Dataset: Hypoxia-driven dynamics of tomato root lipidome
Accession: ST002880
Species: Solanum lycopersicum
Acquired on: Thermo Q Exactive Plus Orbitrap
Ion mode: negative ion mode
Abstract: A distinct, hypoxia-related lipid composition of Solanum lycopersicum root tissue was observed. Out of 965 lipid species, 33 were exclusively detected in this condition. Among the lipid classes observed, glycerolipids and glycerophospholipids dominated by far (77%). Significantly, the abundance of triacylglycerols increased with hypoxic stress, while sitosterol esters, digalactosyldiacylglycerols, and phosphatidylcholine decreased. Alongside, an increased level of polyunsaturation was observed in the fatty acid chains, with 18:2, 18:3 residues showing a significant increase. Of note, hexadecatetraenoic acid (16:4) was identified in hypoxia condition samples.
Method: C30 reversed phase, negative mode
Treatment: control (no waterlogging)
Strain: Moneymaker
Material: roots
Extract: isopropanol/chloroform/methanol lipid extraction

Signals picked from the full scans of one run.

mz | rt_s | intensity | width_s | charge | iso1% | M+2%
499.4357 | 1999 | 1.1e5 | 506 | - | - | -
656.3389 | 1999 | 6.1e4 | 195 | - | - | -
112.9805 | 2001 | 3.2e5 | 19 | - | - | -
158.8922 | 2003 | 1.0e5 | 21 | - | - | -
112.9971 | 2004 | 8.1e4 | 41 | - | - | -
212.8453 | 2004 | 6.3e4 | 81 | - | - | -
112.9804 | 2007 | 3.8e5 | 24 | - | - | -
113.0233 | 2007 | 3.7e5 | 10 | - | - | -
555.4984 | 2011 | 1.1e5 | 538 | - | - | -
112.9457 | 2014 | 3.2e5 | 31 | - | - | -
158.8921 | 2014 | 1.1e5 | 21 | - | - | -
100.9322 | 2016 | 5.2e5 | 10 | - | - | -
112.9809 | 2016 | 2.9e5 | 15 | - | - | -
113.0237 | 2017 | 3.4e5 | 10 | - | - | -
139.0027 | 2019 | 1.0e5 | 71 | - | - | -
132.9223 | 2020 | 6.1e5 | 23 | - | - | -
113.0226 | 2022 | 3.4e5 | 10 | - | - | -
354.2159 | 2024 | 8.4e4 | 447 | - | - | -
127.0388 | 2025 | 9.9e4 | 722 | - | - | -
132.9223 | 2027 | 6.3e5 | 23 | - | - | -
176.9125 | 2029 | 1.0e5 | 6 | - | - | -
113.0240 | 2033 | 2.6e5 | 16 | - | - | -
158.8921 | 2037 | 8.5e4 | 10 | - | - | -
112.9977 | 2038 | 1.0e5 | 39 | - | - | -
408.1724 | 2038 | 7.2e4 | 222 | - | - | -
137.0345 | 2038 | 7.1e4 | 63 | - | - | -
113.0228 | 2040 | 3.9e5 | 18 | - | - | -
209.8334 | 2043 | 7.5e4 | 380 | - | - | -
112.9802 | 2045 | 3.2e5 | 31 | - | - | -
205.8392 | 2045 | 2.0e5 | 440 | - | - | -
112.9960 | 2046 | 8.6e4 | 47 | - | - | -
113.0232 | 2048 | 3.7e5 | 10 | - | - | -
329.0330 | 2050 | 6.1e4 | 39 | - | - | -
158.8921 | 2053 | 9.4e4 | 16 | - | - | -
190.9999 | 2055 | 6.6e4 | 200 | - | - | -
176.9125 | 2058 | 1.0e5 | 7 | - | - | -
169.0498 | 2063 | 6.9e4 | 267 | - | - | -
112.9804 | 2064 | 3.6e5 | 54 | - | - | -
528.4699 | 2064 | 6.0e4 | 214 | - | - | -
158.8921 | 2067 | 8.9e4 | 13 | - | - | -
113.0231 | 2082 | 3.9e5 | 36 | - | - | -
132.9223 | 2084 | 5.5e5 | 19 | - | - | -
111.0074 | 2087 | 6.4e4 | 118 | - | - | -
119.1065 | 2089 | 1.3e5 | 748 | - | - | -
345.9094 | 2095 | 9.4e4 | 352 | - | - | -
112.9978 | 2095 | 8.0e4 | 28 | - | - | -
112.9462 | 2100 | 2.7e5 | 16 | - | - | -
113.0236 | 2103 | 3.9e5 | 6 | - | - | -
112.9804 | 2103 | 3.6e5 | 60 | - | - | -
176.9125 | 2105 | 9.9e4 | 7 | - | - | -
132.9223 | 2106 | 5.4e5 | 11 | - | - | -
113.0226 | 2106 | 3.4e5 | 10 | - | - | -
158.8922 | 2106 | 1.2e5 | 41 | - | - | -
112.9809 | 2113 | 3.3e5 | 24 | - | - | -
113.0233 | 2115 | 3.7e5 | 8 | - | - | -
112.9465 | 2115 | 1.9e5 | 11 | - | - | -
112.9875 | 2121 | 3.7e5 | 52 | - | - | -
112.9449 | 2121 | 3.1e5 | 31 | - | - | -
112.9974 | 2123 | 7.4e4 | 31 | - | - | -
112.9722 | 2126 | 7.0e4 | 15 | - | - | -
112.9801 | 2128 | 3.7e5 | 16 | - | - | -
112.9809 | 2128 | 3.0e5 | 16 | - | - | -
158.8922 | 2131 | 1.1e5 | 23 | - | - | -
176.9125 | 2131 | 9.4e4 | 13 | - | - | -
113.0233 | 2132 | 3.9e5 | 13 | - | - | -
132.9223 | 2134 | 5.2e5 | 23 | - | - | -
112.9447 | 2136 | 3.2e5 | 10 | - | - | -
112.9801 | 2142 | 3.4e5 | 15 | - | - | -
413.8968 | 2144 | 1.8e5 | 381 | - | - | -
158.8921 | 2147 | 1.1e5 | 19 | - | - | -
453.2262 | 2152 | 8.2e4 | 112 | - | - | -
113.0233 | 2155 | 4.0e5 | 24 | - | - | -
132.9223 | 2157 | 5.2e5 | 6 | - | - | -
215.8682 | 2157 | 6.3e4 | 136 | - | - | -
112.9803 | 2158 | 3.7e5 | 47 | - | - | -
483.2117 | 2160 | 1.6e5 | 448 | - | - | -
158.8921 | 2168 | 9.4e4 | 11 | - | - | -
132.9223 | 2173 | 5.1e5 | 16 | - | - | -
112.9719 | 2176 | 8.4e4 | 13 | - | - | -
113.0239 | 2179 | 2.6e5 | 8 | - | - | -
158.8921 | 2179 | 1.2e5 | 13 | - | - | -
112.9804 | 2181 | 3.4e5 | 18 | - | - | -
112.9460 | 2181 | 3.1e5 | 11 | - | - | -
132.9223 | 2184 | 5.2e5 | 45 | - | - | -
113.0230 | 2184 | 3.9e5 | 21 | - | - | -
112.9804 | 2188 | 3.6e5 | 29 | - | - | -
112.9973 | 2191 | 8.1e4 | 36 | - | - | -
112.9447 | 2194 | 3.2e5 | 23 | - | - | -
176.9124 | 2194 | 6.7e4 | 11 | - | - | -
113.0230 | 2202 | 3.8e5 | 6 | - | - | -
112.9808 | 2204 | 3.5e5 | 21 | - | - | -
112.9976 | 2209 | 6.5e4 | 8 | - | - | -
112.9802 | 2210 | 3.9e5 | 44 | - | - | -
475.1797 | 2210 | 6.6e4 | 31 | - | - | -
158.8922 | 2218 | 1.1e5 | 37 | - | - | -
355.0739 | 2220 | 7.2e4 | 71 | - | - | -
500.2018 | 2222 | 9.5e4 | 388 | 1 | 29 | -
112.9969 | 2222 | 7.8e4 | 26 | - | - | -
112.9724 | 2222 | 7.3e4 | 65 | - | - | -
132.9223 | 2226 | 5.3e5 | 71 | - | - | -
112.9810 | 2226 | 4.2e5 | 29 | - | - | -
112.9883 | 2231 | 4.7e5 | 478 | - | - | -
112.9889 | 2231 | 3.7e5 | 6 | - | - | -
112.9903 | 2231 | 1.7e5 | 18 | - | - | -
176.9125 | 2236 | 1.2e5 | 6 | - | - | -
158.8922 | 2236 | 1.1e5 | 15 | - | - | -
158.8921 | 2252 | 9.8e4 | 6 | - | - | -
138.0185 | 2257 | 4.0e5 | 76 | - | - | -
113.0228 | 2259 | 4.2e5 | 11 | - | - | -
158.8921 | 2259 | 1.0e5 | 16 | - | - | -
473.1827 | 2262 | 1.6e5 | 485 | - | - | -
112.9977 | 2262 | 8.2e4 | 50 | - | - | -
211.0972 | 2269 | 6.4e4 | 49 | - | - | -
112.9458 | 2270 | 3.2e5 | 26 | - | - | -
103.0387 | 2270 | 2.6e5 | 891 | - | - | -
113.0221 | 2272 | 2.3e5 | 11 | - | - | -
496.1892 | 2272 | 8.4e4 | 190 | - | - | -
384.9356 | 2275 | 5.0e5 | 388 | - | - | -
112.9976 | 2275 | 9.6e4 | 26 | - | - | -
112.9724 | 2278 | 8.2e4 | 24 | - | - | -
176.9125 | 2283 | 1.2e5 | 11 | - | - | -
112.9447 | 2288 | 3.2e5 | 23 | - | - | -
497.2525 | 2288 | 7.0e4 | 302 | - | - | -
113.0231 | 2293 | 4.2e5 | 24 | - | - | -
438.2095 | 2295 | 2.9e5 | 454 | - | - | -
112.9463 | 2296 | 2.7e5 | 16 | - | - | -
187.9411 | 2299 | 1.4e5 | 15 | - | - | -
229.9371 | 2299 | 7.6e4 | 10 | - | - | -
249.9781 | 2301 | 4.2e5 | 477 | - | - | -
112.9804 | 2301 | 4.1e5 | 55 | - | - | -
597.1891 | 2301 | 2.6e5 | 380 | 1 | 39 | -
225.0613 | 2301 | 7.0e4 | 133 | - | - | -
306.9195 | 2301 | 6.7e4 | 44 | - | - | -
224.9990 | 2301 | 6.2e4 | 8 | - | - | -
230.9314 | 2303 | 6.0e5 | 16 | - | - | -
238.9321 | 2303 | 4.9e5 | 11 | - | - | -
204.9399 | 2303 | 4.7e5 | 247 | - | - | -
113.0234 | 2303 | 4.1e5 | 11 | - | - | -
232.9298 | 2303 | 3.6e5 | 19 | - | - | -
198.9412 | 2303 | 3.1e5 | 57 | - | - | -
202.9391 | 2303 | 3.0e5 | 195 | - | - | -
201.9403 | 2303 | 3.0e5 | 143 | 1 | 8 | 62
235.9310 | 2303 | 2.9e5 | 10 | - | - | -
200.9395 | 2303 | 1.7e5 | 19 | - | - | -
102.9554 | 2303 | 9.9e4 | 170 | - | - | -
303.9137 | 2303 | 9.6e4 | 6 | - | - | -
178.8876 | 2303 | 8.6e4 | 21 | - | - | -
112.9978 | 2303 | 8.4e4 | 8 | - | - | -
371.9014 | 2303 | 7.3e4 | 6 | - | - | -
264.9347 | 2304 | 3.5e5 | 8 | - | - | -
114.9885 | 2304 | 2.6e5 | 483 | - | - | -
332.9223 | 2304 | 2.6e5 | 6 | - | - | -
452.9231 | 2304 | 2.6e5 | 5 | - | - | -
158.8921 | 2304 | 1.9e5 | 15 | - | - | -
206.9420 | 2304 | 1.7e5 | 180 | - | - | -
127.0365 | 2304 | 1.7e5 | 8 | - | - | -
400.9097 | 2304 | 1.6e5 | 5 | - | - | -
196.9464 | 2304 | 1.5e5 | 5 | - | - | -
130.9276 | 2304 | 1.5e5 | 5 | - | - | -
520.9103 | 2304 | 1.2e5 | 115 | - | - | -
583.1367 | 2304 | 9.8e4 | 6 | - | - | -
115.9137 | 2304 | 8.7e4 | 24 | - | - | -
134.9201 | 2304 | 6.5e4 | 11 | - | - | -
100.9245 | 2306 | 5.8e5 | 5 | 1 | 10 | -
260.9164 | 2306 | 3.2e5 | 10 | - | - | -
195.9916 | 2306 | 3.2e5 | 6 | - | - | -
261.9143 | 2306 | 2.7e5 | 16 | - | - | -
262.9118 | 2306 | 1.4e5 | 6 | - | - | -
328.9041 | 2306 | 1.2e5 | 6 | - | - | -
164.9465 | 2306 | 9.4e4 | 8 | - | - | -
329.9018 | 2306 | 8.8e4 | 6 | - | - | -
130.9565 | 2306 | 8.1e4 | 8 | - | - | -
215.0094 | 2306 | 8.1e4 | 603 | - | - | -
157.9000 | 2308 | 5.1e5 | 8 | - | - | -
328.8105 | 2308 | 2.5e5 | 5 | - | - | -
280.8985 | 2308 | 2.3e5 | 6 | - | - | -
176.9124 | 2308 | 2.0e5 | 18 | - | - | -
115.8784 | 2308 | 1.9e5 | 27 | - | - | -
160.9901 | 2308 | 1.6e5 | 14 | - | - | -
226.9624 | 2308 | 1.2e5 | 10 | - | - | -
158.9230 | 2308 | 9.9e4 | 11 | - | - | -
159.9820 | 2308 | 9.7e4 | 13 | - | - | -
173.8951 | 2308 | 9.7e4 | 6 | - | - | -
344.8054 | 2308 | 8.3e4 | 8 | - | - | -
417.8760 | 2309 | 6.6e5 | 22 | - | - | -
159.9779 | 2309 | 6.1e5 | 19 | - | - | -
312.8364 | 2309 | 5.8e5 | 6 | - | - | -
418.8765 | 2309 | 3.3e5 | 10 | 1 | 32 | -
118.9351 | 2309 | 3.1e5 | 18 | - | - | -
118.9314 | 2309 | 2.5e5 | 8 | - | - | -
246.8238 | 2309 | 2.1e5 | 16 | - | - | -
275.8957 | 2309 | 1.7e5 | 8 | - | - | -
161.9176 | 2309 | 1.7e5 | 14 | - | - | -
116.9230 | 2309 | 1.5e5 | 14 | - | - | -
116.9677 | 2309 | 1.5e5 | 8 | - | - | -
351.9073 | 2309 | 1.4e5 | 11 | - | - | -
150.8885 | 2309 | 1.2e5 | 16 | - | - | -
243.9059 | 2309 | 1.1e5 | 11 | - | - | -
272.9016 | 2309 | 8.9e4 | 10 | - | - | -
116.9213 | 2309 | 8.9e4 | 46 | - | - | -
